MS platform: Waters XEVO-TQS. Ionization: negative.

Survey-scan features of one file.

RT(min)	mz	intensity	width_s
24.44	150.693	2.6e6	29
24.44	235.772	2.6e6	26
24.48	226.938	3.2e6	29
24.48	375.002	3.1e6	24
24.48	289.673	3.0e6	58
24.48	185.071	2.7e6	21
24.48	118.939	2.3e6	21
24.52	174.636	3.8e6	18
24.52	248.895	2.7e6	16
24.57	186.159	3.0e6	13
24.57	213.046	2.6e6	18
24.57	199.027	2.3e6	18
24.61	197.042	3.0e6	16
24.61	220.088	3.0e6	21
24.65	311.566	3.2e6	11
24.70	227.130	2.1e6	21
